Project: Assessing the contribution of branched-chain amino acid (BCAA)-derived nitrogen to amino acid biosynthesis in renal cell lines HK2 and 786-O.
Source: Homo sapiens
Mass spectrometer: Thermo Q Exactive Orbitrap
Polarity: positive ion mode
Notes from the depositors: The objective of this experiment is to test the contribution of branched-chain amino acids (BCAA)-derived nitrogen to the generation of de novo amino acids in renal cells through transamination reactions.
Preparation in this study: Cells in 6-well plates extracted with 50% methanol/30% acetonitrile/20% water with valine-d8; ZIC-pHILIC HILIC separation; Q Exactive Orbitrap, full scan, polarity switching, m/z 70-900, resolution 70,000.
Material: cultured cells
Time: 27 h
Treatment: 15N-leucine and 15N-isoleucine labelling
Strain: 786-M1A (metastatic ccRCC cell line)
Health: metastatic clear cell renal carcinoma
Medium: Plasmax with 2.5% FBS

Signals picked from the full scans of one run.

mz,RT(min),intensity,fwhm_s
445.164,20.89,1.1e5,29
145.019,20.91,8.8e4,132
124.097,20.93,1.4e5,157
136.075,20.96,9.4e5,5
304.229,20.96,9.4e4,90
88.075,21.00,9.4e5,17
213.094,21.00,1.9e5,183
275.103,21.00,1.2e5,104
154.058,21.04,8.8e4,110
212.104,21.06,2.2e5,45
126.052,21.06,9.0e4,53
88.075,21.08,8.9e5,8
212.084,21.08,2.1e5,97
256.058,21.08,1.2e5,121
144.102,21.08,8.8e4,44
212.086,21.10,2.0e5,38
212.081,21.10,1.1e5,13
212.061,21.13,1.4e5,40
201.159,21.13,9.7e4,60
98.984,21.17,9.5e5,19
614.482,21.17,1.0e5,17
212.105,21.19,1.9e5,47
512.415,21.19,1.6e5,13
139.050,21.19,1.5e5,226
556.440,21.19,8.3e4,20
136.075,21.22,1.0e6,43
232.190,21.22,5.8e5,32
570.456,21.22,1.8e5,22
202.068,21.22,1.4e5,158
584.472,21.22,1.2e5,16
343.294,21.22,1.2e5,29
187.144,21.22,9.1e4,113
153.127,21.22,8.7e4,57
482.404,21.24,3.5e5,16
526.430,21.24,2.6e5,18
468.388,21.24,2.3e5,14
212.128,21.24,1.5e5,35
199.179,21.24,9.8e4,30
304.265,21.24,9.3e4,12
428.203,21.24,8.9e4,18
424.362,21.26,2.8e5,16
122.081,21.26,1.9e5,181
540.445,21.26,1.5e5,10
271.201,21.26,1.2e5,21
260.185,21.26,1.1e5,55
316.187,21.28,9.1e5,21
260.221,21.28,5.8e5,17
438.378,21.28,4.8e5,16
332.161,21.28,2.3e5,22
261.159,21.28,1.4e5,53
212.164,21.28,9.6e4,59
293.222,21.28,9.2e4,21
282.203,21.30,2.4e5,18
406.221,21.30,1.1e5,32
125.096,21.30,9.0e4,184
304.264,21.30,8.8e4,16
452.393,21.32,2.6e5,12
496.419,21.32,2.3e5,16
394.352,21.34,5.3e5,14
251.175,21.34,4.3e5,40
380.336,21.34,2.9e5,16
348.028,21.34,2.1e5,44
220.133,21.34,1.7e5,22
313.190,21.34,1.6e5,21
154.122,21.34,1.5e5,47
330.217,21.34,1.2e5,21
264.252,21.34,1.1e5,43
234.185,21.34,8.9e4,52
408.367,21.37,2.9e5,13
209.164,21.37,1.8e5,26
121.966,21.37,1.8e5,76
254.173,21.37,1.7e5,43
329.025,21.37,1.1e5,208
227.200,21.37,8.7e4,26
350.325,21.39,3.8e5,13
326.208,21.39,2.3e5,14
230.247,21.39,1.4e5,16
161.096,21.39,1.3e5,33
327.027,21.39,1.0e5,331
364.341,21.41,2.2e5,16
150.026,21.41,1.2e5,68
223.180,21.41,8.6e4,14
319.283,21.41,8.2e4,9
336.310,21.43,2.3e5,16
292.284,21.43,1.1e5,22
235.180,21.43,1.1e5,26
228.195,21.43,1.0e5,39
290.185,21.45,3.8e5,22
244.226,21.45,3.1e5,13
258.278,21.45,2.3e5,17
130.966,21.45,1.5e5,72
123.964,21.45,8.3e4,96
338.265,21.48,7.6e5,14
180.101,21.48,1.9e5,40
306.299,21.48,1.3e5,18
196.169,21.48,1.3e5,26
226.180,21.48,1.2e5,47
278.210,21.48,9.6e4,21
306.245,21.48,8.7e4,37
354.239,21.48,8.4e4,10
366.297,21.50,1.5e5,10
208.169,21.50,1.3e5,26
294.206,21.50,1.0e5,25
298.273,21.50,9.0e4,10
272.185,21.50,8.6e4,141
301.140,21.52,1.6e5,19
280.262,21.52,1.1e5,17
221.153,21.52,9.6e4,28
186.185,21.52,8.3e4,46
238.180,21.54,1.9e5,30
85.051,21.54,1.8e5,104
205.085,21.54,1.6e5,25
272.257,21.54,1.4e5,17
156.102,21.54,1.3e5,92
165.091,21.54,9.6e4,17
224.164,21.54,8.9e4,35
344.315,21.56,2.6e5,16
200.200,21.56,2.1e5,26
315.252,21.56,1.2e5,18
98.984,21.60,9.2e5,5
247.180,21.60,1.1e5,19
220.169,21.63,8.9e5,21
222.184,21.69,1.0e5,22
139.123,21.69,9.1e4,38
385.316,21.71,9.8e4,53
144.976,21.71,9.1e4,42
228.232,21.74,1.2e5,22
202.180,21.76,3.7e5,112
419.314,21.78,1.5e5,65
98.984,21.80,8.7e5,28
250.987,21.80,2.1e5,43
212.105,21.80,1.3e5,25
181.169,21.84,1.4e5,22
212.086,21.84,1.2e5,35
144.976,21.87,1.0e5,22
329.025,21.91,9.0e4,135
136.075,22.04,8.5e5,29
144.976,22.06,1.1e5,30
372.231,22.08,3.6e5,22
136.075,22.21,8.1e5,6
212.105,22.32,1.3e5,27
98.984,22.39,8.2e5,16
144.976,22.41,9.4e4,34
212.086,22.47,1.0e5,15
212.105,22.56,1.1e5,10
98.984,22.60,7.6e5,9
98.984,22.73,7.6e5,8
98.984,22.80,7.6e5,8
144.977,22.80,9.2e4,18
358.215,22.82,1.4e5,35
144.976,22.86,1.0e5,44
144.985,23.03,2.2e5,6
315.300,23.05,1.6e5,32
98.984,23.07,7.3e5,31
144.976,23.14,1.0e5,30
212.105,23.23,9.0e4,14
304.299,23.61,9.7e5,35
144.976,23.64,1.1e5,32
98.984,23.72,6.9e5,8
98.984,23.83,7.3e5,15
144.976,23.98,9.6e4,28
98.984,24.07,6.9e5,5
144.976,24.11,9.8e4,25
98.984,24.24,6.6e5,21
101.071,24.28,9.8e5,159
111.066,24.30,9.6e5,228
144.976,24.43,1.1e5,26
144.976,24.60,1.0e5,31
